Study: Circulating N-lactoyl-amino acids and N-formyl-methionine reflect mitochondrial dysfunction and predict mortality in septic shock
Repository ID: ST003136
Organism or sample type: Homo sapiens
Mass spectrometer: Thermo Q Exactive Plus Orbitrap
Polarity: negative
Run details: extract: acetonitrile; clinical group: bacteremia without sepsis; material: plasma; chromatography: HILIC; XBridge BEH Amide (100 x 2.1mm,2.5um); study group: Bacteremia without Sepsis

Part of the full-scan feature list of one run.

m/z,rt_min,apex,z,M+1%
222.991,3.34,3.9e4,-,-
283.109,3.34,3.5e4,-,-
477.215,3.34,3.2e4,-,-
336.899,3.34,3.0e4,-,-
260.918,3.34,2.9e4,-,-
434.893,3.34,2.6e4,-,-
258.921,3.36,2.7e5,-,-
276.932,3.36,1.1e5,-,-
346.093,3.36,5.7e4,-,-
250.945,3.36,4.5e4,-,-
310.116,3.36,4.1e4,-,-
275.936,3.36,2.9e4,-,-
77.015,3.36,2.7e4,-,-
277.932,3.36,2.6e4,-,-
367.055,3.36,2.5e4,-,-
245.078,3.42,1.5e5,-,-
187.019,3.42,6.4e4,-,-
185.022,3.44,1.5e5,-,-
232.925,3.44,5.1e4,-,-
158.119,3.44,2.6e4,-,-
157.037,3.46,6.0e5,1,5
114.031,3.46,6.4e4,-,-
291.137,3.46,5.8e4,-,-
193.014,3.46,4.6e4,-,-
97.005,3.46,3.4e4,-,-
162.042,3.46,3.1e4,-,-
305.055,3.48,3.1e5,1,14
293.055,3.48,5.5e4,-,-
257.078,3.50,5.2e4,-,-
301.121,3.50,3.3e4,-,-
599.321,3.52,7.7e4,-,-
336.160,3.52,2.9e4,-,-
619.290,3.55,4.2e5,1,32
215.015,3.55,1.5e5,-,-
597.306,3.55,8.8e4,-,-
621.306,3.55,5.5e4,-,-
77.016,3.57,2.0e5,-,-
595.290,3.57,1.5e5,1,40
217.012,3.57,5.5e4,-,-
332.077,3.57,3.9e4,-,-
262.621,3.61,1.5e5,2,32
183.052,3.61,1.2e5,-,-
739.803,3.61,4.5e4,-,-
180.053,3.61,3.2e4,-,-
243.135,3.63,1.8e5,-,-
218.991,3.63,1.4e5,-,-
329.483,3.63,4.9e4,-,-
328.484,3.63,4.2e4,-,-
139.985,3.65,4.7e5,-,-
241.120,3.65,2.4e5,-,-
197.958,3.65,2.1e5,-,-
199.954,3.65,1.1e5,-,-
99.926,3.65,1.0e5,-,-
217.062,3.65,1.0e5,-,-
330.482,3.65,4.5e4,-,-
167.035,3.65,3.9e4,-,-
526.248,3.65,3.7e4,-,-
323.668,3.65,3.3e4,-,-
464.986,3.65,2.9e4,-,-
496.994,3.65,2.9e4,-,-
280.993,3.65,2.8e4,-,-
477.187,3.65,2.7e4,-,-
697.330,3.65,2.7e4,-,-
282.991,3.65,2.7e4,-,-
196.843,3.65,2.4e4,-,-
611.381,3.67,1.2e5,-,-
200.951,3.67,6.7e4,-,-
317.668,3.67,4.9e4,-,-
498.991,3.67,4.6e4,-,-
168.030,3.67,4.2e4,-,-
138.988,3.67,4.2e4,-,-
242.961,3.67,4.2e4,-,-
302.928,3.67,4.0e4,-,-
218.941,3.67,3.9e4,-,-
138.056,3.67,3.4e4,-,-
785.003,3.67,2.9e4,-,-
943.513,3.67,2.9e4,-,-
500.322,3.67,2.7e4,-,-
258.976,3.67,2.6e4,-,-
217.030,3.67,2.6e4,-,-
145.062,3.69,5.5e5,-,-
261.008,3.69,5.2e5,-,-
131.035,3.69,5.1e5,1,8
140.976,3.69,5.0e5,1,8
87.973,3.69,3.7e5,-,-
299.081,3.69,3.1e5,-,-
195.049,3.69,3.0e5,-,-
105.019,3.69,2.8e5,-,-
173.082,3.69,2.6e5,-,-
89.970,3.69,2.6e5,-,-
283.083,3.69,2.5e5,-,-
195.976,3.69,2.3e5,-,-
193.979,3.69,2.0e5,-,-
150.056,3.69,2.0e5,-,-
126.031,3.69,1.7e5,-,-
144.970,3.69,1.7e5,-,-
127.015,3.69,1.7e5,-,-
108.030,3.69,1.6e5,-,-
230.023,3.69,1.4e5,-,-
197.973,3.69,1.3e5,-,-
